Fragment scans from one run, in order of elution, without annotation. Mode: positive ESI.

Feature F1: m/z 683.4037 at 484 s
57.064 30
67.051 62
77.037 82
79.051 47
81.068 65
91.051 100
93.071 71
95.081 32
105.070 46
107.084 24
117.071 39
119.083 38
129.056 60
133.101 31
143.089 24
144.089 32
149.168 28
184.883 25
188.096 46
236.098 25
280.982 24
426.227 62

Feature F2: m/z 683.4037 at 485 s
65.035 40
67.050 49
71.049 12
77.036 41
79.051 74
81.068 34
91.051 100
93.067 45
95.085 26
105.072 44
107.086 18
115.054 16
117.065 12
119.085 18
123.941 12
128.061 21
131.081 18
133.096 11
143.089 13
172.115 16
342.122 15
441.173 14

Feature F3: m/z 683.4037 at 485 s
67.050 27
68.055 15
77.036 35
79.049 50
81.066 54
91.051 100
92.057 18
93.069 36
95.081 29
98.055 15
105.070 67
106.073 16
117.067 27
121.101 19
128.058 33
131.083 24
144.092 18
163.099 22
175.110 17
184.878 23
315.164 20
376.198 53

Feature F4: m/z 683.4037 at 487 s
67.053 22
77.036 34
79.053 52
80.058 8
81.068 38
91.053 100
92.053 17
93.067 36
95.081 21
105.066 37
109.101 9
117.069 28
119.088 20
121.103 10
128.061 8
129.067 10
131.086 14
133.103 15
135.005 13
142.077 6
190.077 7
326.979 8

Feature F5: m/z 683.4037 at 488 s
65.036 18
67.053 31
77.036 47
79.053 72
81.064 27
91.053 100
92.055 12
93.065 33
95.081 16
104.066 10
105.068 65
107.084 21
108.046 13
115.050 14
116.057 13
117.067 18
119.085 19
129.072 17
131.088 15
143.086 11
147.081 10
184.889 14

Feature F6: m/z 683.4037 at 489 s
65.035 9
67.050 25
77.036 20
79.053 52
81.068 39
83.077 10
91.053 100
92.057 12
93.065 38
95.085 16
105.068 33
107.082 10
116.062 8
117.071 19
119.090 10
120.982 11
131.088 14
133.101 10
167.090 12
184.892 12
231.916 12
366.762 11

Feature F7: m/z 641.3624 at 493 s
67.051 39
73.029 14
77.036 24
79.053 52
81.068 24
91.055 100
93.069 47
95.085 15
103.052 14
105.072 45
107.061 67
117.069 33
119.083 29
128.061 29
129.070 30
131.086 21
135.079 17
141.072 26
143.089 16
155.090 13
167.087 18
408.374 15

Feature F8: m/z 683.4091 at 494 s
65.035 30
67.051 48
77.036 68
79.053 45
81.068 28
82.068 14
91.055 100
93.069 64
95.085 14
105.072 47
107.082 21
117.067 16
118.065 17
119.083 17
127.069 13
129.058 78
131.088 12
133.103 18
134.113 12
143.077 14
147.133 23
585.227 13

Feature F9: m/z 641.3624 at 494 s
67.050 50
77.036 45
78.037 31
79.053 58
81.068 28
91.051 100
93.069 33
95.087 26
97.062 20
105.068 80
107.048 48
117.069 56
119.083 26
128.061 47
129.067 29
131.086 67
141.070 23
142.080 22
143.084 35
147.079 20
153.071 68
366.218 24

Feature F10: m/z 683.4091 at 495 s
67.053 48
77.036 63
79.054 81
81.068 22
87.987 24
91.051 100
93.069 73
95.089 17
99.031 18
105.070 57
115.054 27
117.069 42
119.090 25
127.069 26
131.083 43
137.036 22
162.085 16
170.028 21
208.041 29
271.195 17
331.172 39
676.455 29

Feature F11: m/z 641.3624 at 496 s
67.048 43
77.034 59
79.053 67
81.068 58
91.053 100
93.067 50
103.046 24
105.072 58
106.073 24
107.048 25
117.071 64
119.085 46
128.058 63
129.067 31
131.086 40
141.070 38
143.086 28
145.103 31
157.104 25
160.116 28
163.000 25
234.065 26

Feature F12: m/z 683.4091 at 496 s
53.036 23
67.050 77
77.037 62
79.051 82
81.070 23
87.041 20
91.053 100
93.067 55
105.070 39
107.963 24
116.002 20
117.067 36
119.088 30
128.065 31
129.070 23
131.081 51
142.077 24
152.866 32
158.098 40
182.112 20
184.892 45
268.852 21

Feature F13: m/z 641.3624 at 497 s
65.035 40
67.051 60
77.036 83
79.054 62
83.077 21
91.051 100
93.069 68
95.085 24
103.050 27
105.068 86
107.089 29
117.067 88
128.063 33
129.070 29
131.088 51
135.079 29
141.065 21
143.084 20
155.085 20
167.087 19
173.026 49
191.108 20

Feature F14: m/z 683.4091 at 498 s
65.036 44
67.053 23
77.037 29
79.051 68
81.068 40
91.051 100
92.053 22
93.067 57
95.085 39
105.072 52
107.969 32
118.076 24
119.088 39
133.103 43
134.108 36
140.082 55
145.105 28
179.984 28
192.088 22
259.884 24
401.236 27
598.331 22

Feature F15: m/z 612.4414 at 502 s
67.051 43
79.054 22
81.066 32
91.051 55
92.053 37
93.069 28
105.070 55
123.081 22
127.074 26
132.995 26
135.005 32
141.084 22
152.032 63
170.062 27
180.069 34
186.134 24
202.102 43
213.133 32
249.133 70
256.125 100
269.859 29
510.383 32

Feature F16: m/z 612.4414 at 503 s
67.050 20
77.036 56
79.053 34
91.051 28
93.067 19
107.082 24
116.051 24
119.083 16
120.041 17
131.090 17
143.089 15
152.035 16
174.907 24
180.066 20
234.084 17
236.129 26
244.118 17
270.960 100
318.244 16
420.179 35
541.268 16
597.400 26

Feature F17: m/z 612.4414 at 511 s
67.055 24
79.045 88
81.068 22
91.053 47
93.073 23
95.083 27
105.076 99
107.084 53
109.064 100
117.065 22
119.088 27
133.101 22
136.034 25
143.079 23
159.116 50
161.060 27
184.900 47
199.126 24
246.091 24
248.159 32
326.967 27
389.201 26

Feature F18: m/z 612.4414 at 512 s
65.035 27
67.053 33
70.070 27
79.051 28
81.068 32
91.053 56
93.067 36
105.070 66
108.092 23
117.069 66
119.085 69
127.074 26
128.070 49
129.070 49
143.084 26
148.020 50
151.055 23
155.080 27
179.063 35
184.872 32
262.261 100
402.988 29

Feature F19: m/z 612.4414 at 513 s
77.039 34
79.053 43
87.038 100
91.051 70
105.068 38
106.077 29
107.080 26
107.963 24
115.057 39
119.081 49
131.090 26
153.073 22
156.093 27
173.007 28
179.107 43
182.079 37
184.892 33
186.950 26
207.027 41
244.895 27
349.163 35
370.187 45

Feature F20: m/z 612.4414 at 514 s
67.053 38
77.032 27
79.053 43
81.072 40
85.062 18
91.053 100
93.069 33
105.068 42
107.084 44
115.052 20
119.083 49
121.060 47
129.070 25
137.141 30
145.098 22
154.077 19
155.090 25
159.113 22
169.103 35
184.889 40
223.128 21
396.174 30

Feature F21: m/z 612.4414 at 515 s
67.051 34
73.026 26
79.049 53
81.064 36
83.047 39
91.059 27
93.069 28
103.060 31
105.068 64
116.049 80
128.061 34
131.088 54
133.082 26
141.079 33
142.077 41
145.098 41
156.093 30
159.116 26
168.888 100
171.107 26
183.091 25
244.905 39

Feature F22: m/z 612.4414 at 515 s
79.051 21
81.066 44
84.074 43
91.053 52
93.067 23
95.087 19
105.068 29
116.049 19
117.069 29
131.081 25
133.101 31
134.096 32
143.082 57
155.080 21
156.093 25
157.109 21
172.125 42
173.131 100
181.105 37
184.889 42
197.076 53
213.085 20

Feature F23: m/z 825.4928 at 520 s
61.025 41
67.050 23
69.031 40
73.026 37
79.054 35
81.068 63
83.083 23
85.028 57
91.037 53
95.085 46
97.028 100
101.022 36
105.070 28
109.099 32
127.039 32
131.086 27
203.055 25
243.083 59
313.278 31
497.309 86
569.310 42
570.311 23

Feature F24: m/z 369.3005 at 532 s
65.035 9
67.051 30
77.036 53
78.037 6
79.051 69
80.056 5
81.068 32
91.053 100
92.057 8
93.067 24
95.085 13
103.052 13
105.068 61
106.071 5
107.084 8
109.101 7
115.052 9
117.069 16
119.085 28
128.056 4
129.070 6
131.086 8

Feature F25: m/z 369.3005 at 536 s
65.035 17
67.050 22
77.036 68
78.039 5
79.053 66
81.068 35
91.051 100
92.053 9
93.069 24
95.085 11
103.052 9
105.068 59
106.073 6
107.084 9
109.099 5
115.052 14
117.067 19
119.085 23
128.058 5
129.067 8
131.088 9
133.096 5

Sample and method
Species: Gambierdiscus carpenteri
Strain: Gam1BOL080513
Material: dinoflagellate cell extract
Method: DDA UPLC-HRMS/MS
Dataset: Global mass spectrometric analysis reveals chemical diversity of secondary metabolites and 44-methylgambierone production in Philippine Gambierdiscus strains
Accession: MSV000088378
